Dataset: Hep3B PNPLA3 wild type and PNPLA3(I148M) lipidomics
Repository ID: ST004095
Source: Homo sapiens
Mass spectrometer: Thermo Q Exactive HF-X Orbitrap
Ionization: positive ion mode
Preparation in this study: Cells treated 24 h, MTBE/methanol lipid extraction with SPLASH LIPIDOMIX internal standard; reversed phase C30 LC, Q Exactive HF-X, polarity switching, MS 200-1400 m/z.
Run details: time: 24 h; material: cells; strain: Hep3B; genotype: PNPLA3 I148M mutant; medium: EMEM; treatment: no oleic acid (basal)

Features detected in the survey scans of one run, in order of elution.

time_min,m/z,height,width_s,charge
20.53,831.6831,2.3e6,5,-
20.54,929.7577,4.8e6,5,1
20.54,905.7565,4.5e6,5,-
20.54,1006.8629,3.9e6,8,1
20.54,1771.5664,3.8e6,12,1
20.54,1797.5831,2.6e6,10,1
20.54,760.6720,1.4e6,18,-
20.54,921.7304,1.3e6,4,-
20.54,746.5621,9.2e5,5,-
20.56,703.6249,5.7e6,28,1
20.56,745.6560,5.5e6,22,1
20.56,983.8026,4.2e6,5,1
20.56,683.6078,4.2e6,27,1
20.56,679.5656,2.9e6,4,1
20.56,668.6161,2.2e6,23,1
20.56,944.8276,1.4e6,4,-
20.56,1823.6018,1.4e6,5,1
20.56,1000.7812,1.2e6,5,-
20.56,717.6147,9.6e5,5,-
20.56,546.2843,7.9e5,5,-
20.57,973.7613,5.4e6,5,1
20.57,1887.6319,3.7e6,4,1
20.57,994.8780,3.1e6,4,1
20.57,935.8057,2.7e6,4,-
20.57,961.4891,2.4e6,4,-
20.57,944.2915,2.4e6,4,-
20.57,724.6042,2.0e6,11,-
20.57,993.8600,1.5e6,4,-
20.57,945.2818,1.5e6,4,-
20.57,962.5057,1.4e6,4,-
20.57,238.2035,1.2e6,4,-
20.57,238.4546,8.9e5,4,-
20.59,1861.6149,3.9e6,4,1
20.60,982.8413,7.1e6,4,-
20.60,947.7447,5.6e6,4,1
20.60,653.5502,5.5e6,5,1
20.60,663.4528,2.6e6,11,-
20.60,1835.5976,2.1e6,5,1
20.60,725.6877,1.6e6,20,-
20.60,680.4799,1.2e6,4,-
20.60,338.3413,1.1e6,18,-
20.62,1004.8616,7.0e6,9,1
20.62,966.8488,2.6e6,4,1
20.62,729.6577,2.3e6,20,-
20.62,702.6503,1.9e6,26,-
20.63,923.7454,5.3e6,3,1
20.63,1599.3991,4.9e6,3,-
20.63,419.3150,1.6e6,20,-
20.63,964.9108,1.1e6,10,-
20.64,1811.6017,6.9e6,4,1
20.64,943.8425,2.8e6,3,-
20.66,897.7311,5.4e6,4,1
20.66,1573.3870,5.2e6,4,1
20.66,631.5652,1.9e6,4,-
20.66,225.7059,1.7e6,4,-
20.66,225.6999,1.6e6,4,-
20.67,1741.5227,7.0e6,4,1
20.67,917.8294,5.1e6,4,-
20.67,1759.5706,4.9e6,4,-
20.67,918.8451,4.5e6,5,1
20.69,219.1959,4.4e6,5,-
20.69,219.2022,4.0e6,5,-
20.69,219.4469,3.2e6,4,-
20.69,876.5854,3.0e6,4,-
20.70,214.3712,5.7e6,13,-
20.70,1715.5099,5.0e6,4,-
20.72,844.5617,6.1e6,6,-
20.72,850.3182,3.5e6,4,3
20.72,302.7935,2.2e6,9,-
20.72,212.9431,2.1e6,7,-
20.73,859.1079,6.2e6,5,-
20.73,1688.4976,4.2e6,8,1
20.73,212.6920,4.2e6,5,-
20.73,851.2298,3.7e6,8,-
20.73,212.6982,3.7e6,6,-
20.73,606.5532,3.6e6,5,-
20.73,212.9487,2.6e6,6,-
20.75,302.7888,2.7e6,12,-
20.76,526.4304,2.2e6,5,-
20.78,817.8842,7.0e6,5,-
20.78,1662.4747,5.0e6,5,1
20.78,206.1884,3.3e6,5,-
20.78,206.1942,3.0e6,5,-
20.78,206.4394,2.1e6,5,-
20.78,206.4446,2.0e6,4,-
20.81,845.6989,5.3e6,6,1
20.82,1697.5547,4.1e6,9,1
20.82,1787.5993,1.7e6,5,1
20.82,923.7435,1.5e6,9,-
20.82,352.2452,9.3e5,21,-
20.84,575.5027,5.8e6,5,-
20.84,932.8246,5.6e6,5,1
20.84,1671.5377,5.3e6,7,1
20.84,907.7711,4.7e6,10,1
20.84,1723.5692,3.8e6,8,1
20.84,888.8008,3.7e6,5,1
20.84,897.7306,3.5e6,5,1
20.84,876.9010,3.0e6,5,-
20.84,958.8424,2.2e6,8,1
20.84,872.7172,1.8e6,5,-
